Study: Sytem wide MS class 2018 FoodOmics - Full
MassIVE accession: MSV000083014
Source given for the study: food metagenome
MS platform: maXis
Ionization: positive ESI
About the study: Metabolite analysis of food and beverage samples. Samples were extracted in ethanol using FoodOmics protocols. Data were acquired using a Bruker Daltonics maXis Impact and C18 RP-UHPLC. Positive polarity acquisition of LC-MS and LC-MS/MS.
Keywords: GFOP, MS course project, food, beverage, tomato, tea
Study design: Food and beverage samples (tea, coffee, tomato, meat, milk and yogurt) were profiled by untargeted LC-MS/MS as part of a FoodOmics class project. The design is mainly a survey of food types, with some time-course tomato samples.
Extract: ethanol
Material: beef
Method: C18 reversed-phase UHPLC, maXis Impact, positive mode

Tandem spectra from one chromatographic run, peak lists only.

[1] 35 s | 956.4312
126.0537 [14%], 138.0539 [51%], 157.0974 [17%], 168.0644 [51%], 186.0759 [13%], 204.0854 [44%], 216.0973 [8%], 232.1289 [50%], 256.1649 [46%], 257.1695 [8%], 315.1648 [9%], 366.1396 [100%], 367.1407 [20%], 371.1957 [20%], 388.2177 [85%], 389.2213 [16%], 423.2187 [7%], 435.2102 [26%], 436.2110 [7%], 471.2559 [13%], 496.2381 [10%], 519.2549 [7%], 537.2695 [17%], 569.2148 [7%], 573.2866 [12%], 591.2991 [92%], 592.2979 [37%], 956.4316 [50%]

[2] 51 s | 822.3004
132.1005 [6%], 157.1326 [3%], 158.0444 [3%], 185.0911 [2%], 185.1288 [2%], 188.0700 [25%], 203.1385 [33%], 204.1437 [3%], 205.0965 [14%], 244.0926 [7%], 245.0765 [10%], 287.0874 [5%], 328.1152 [2%], 356.1078 [3%], 373.1355 [8%], 374.1235 [3%], 402.1153 [9%], 403.1196 [2%], 486.2199 [4%], 531.1555 [5%], 614.1956 [5%], 619.2587 [5%], 622.0288 [100%], 623.0298 [10%], 632.2057 [3%], 715.2407 [5%]

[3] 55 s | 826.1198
188.0700 [28%], 189.0734 [3%], 205.0968 [14%], 622.0291 [100%], 623.0305 [15%]

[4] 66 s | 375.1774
70.0653 [4%], 103.0537 [5%], 120.0804 [100%], 121.0820 [9%], 129.1019 [36%], 130.0663 [3%], 130.1056 [3%], 172.0738 [2%], 185.0929 [6%], 186.1217 [11%], 187.1083 [4%], 191.1214 [2%], 195.0753 [3%], 199.1051 [13%], 204.1339 [5%], 213.0893 [3%], 217.0959 [7%], 226.1173 [2%], 227.1018 [7%], 235.1091 [4%], 244.1286 [5%], 261.1549 [9%], 271.1339 [2%], 279.1378 [3%], 284.1218 [3%], 297.1541 [3%], 372.1882 [5%]

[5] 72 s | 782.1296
144.0802 [100%], 145.0837 [14%], 161.1072 [20%], 162.1098 [3%], 622.0294 [22%], 623.0294 [3%]

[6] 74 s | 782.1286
144.0802 [100%], 145.0829 [13%], 161.1074 [19%], 162.1099 [2%], 622.0302 [20%], 623.0323 [3%]

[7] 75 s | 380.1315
137.0444 [3%], 164.0567 [3%], 194.0668 [24%], 195.0731 [3%], 217.0815 [5%], 220.0832 [2%], 221.0788 [5%], 222.0630 [4%], 245.0767 [10%], 275.0879 [6%], 302.0996 [100%], 303.1020 [13%], 330.0923 [2%], 348.1032 [13%], 349.1061 [2%]

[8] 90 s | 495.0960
86.0961 [2%], 124.0873 [5%], 129.1021 [4%], 152.9854 [3%], 169.0952 [3%], 179.0014 [3%], 191.0029 [12%], 194.9989 [3%], 197.1254 [3%], 209.0105 [21%], 210.0139 [2%], 227.0222 [48%], 227.1144 [3%], 228.0259 [8%], 235.1060 [6%], 240.1370 [2%], 244.9907 [2%], 245.0330 [100%], 246.0351 [8%], 247.0308 [3%], 263.0419 [8%], 343.0492 [21%], 344.0535 [4%], 361.0600 [96%], 362.0637 [15%], 363.0649 [5%], 422.1968 [3%]

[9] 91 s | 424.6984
70.0652 [5%], 84.0423 [4%], 120.0802 [100%], 121.0857 [10%], 136.0754 [4%], 140.0819 [10%], 141.1016 [4%], 145.0587 [4%], 158.0903 [5%], 166.0830 [9%], 167.0830 [4%], 173.0546 [7%], 175.1150 [11%], 191.1157 [12%], 195.0788 [5%], 212.1022 [6%], 212.1423 [4%], 231.0667 [5%], 231.1063 [4%], 244.0906 [9%], 255.1442 [23%], 256.1420 [4%], 272.1707 [8%], 288.0835 [10%], 326.1887 [5%], 343.2062 [20%], 344.2121 [5%], 359.1150 [5%]

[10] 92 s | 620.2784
130.0493 [4%], 147.0763 [3%], 269.9354 [3%], 287.9465 [4%], 289.9423 [4%], 291.9410 [3%], 311.9498 [3%], 329.9606 [3%], 331.9516 [9%], 333.9503 [3%], 351.9586 [8%], 353.9531 [4%], 371.9668 [3%], 373.9637 [4%], 393.9701 [17%], 395.9679 [3%], 413.9770 [12%], 415.9723 [15%], 455.9868 [17%], 457.9807 [6%], 475.9940 [21%], 477.9888 [31%], 478.9866 [5%], 540.0060 [100%], 541.0094 [12%], 558.0143 [31%], 559.0244 [3%], 602.0223 [3%]

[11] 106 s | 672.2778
311.0626 [2%], 327.0629 [2%], 328.1375 [3%], 337.1356 [2%], 355.1389 [3%], 356.1446 [2%], 357.0800 [2%], 404.1236 [2%], 454.1473 [2%], 470.1694 [2%], 472.1606 [6%], 506.2565 [2%], 554.1694 [6%], 554.2532 [4%], 572.2634 [13%], 573.2627 [3%], 654.2732 [4%], 670.2827 [6%], 672.2772 [100%]

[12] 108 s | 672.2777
244.1315 [5%], 257.0595 [4%], 327.0648 [3%], 373.0688 [3%], 423.1592 [4%], 454.1537 [2%], 472.1629 [4%], 554.1665 [8%], 554.2504 [5%], 572.1854 [3%], 572.2629 [9%], 573.2675 [3%], 654.2638 [7%], 670.2864 [10%], 672.2776 [100%]
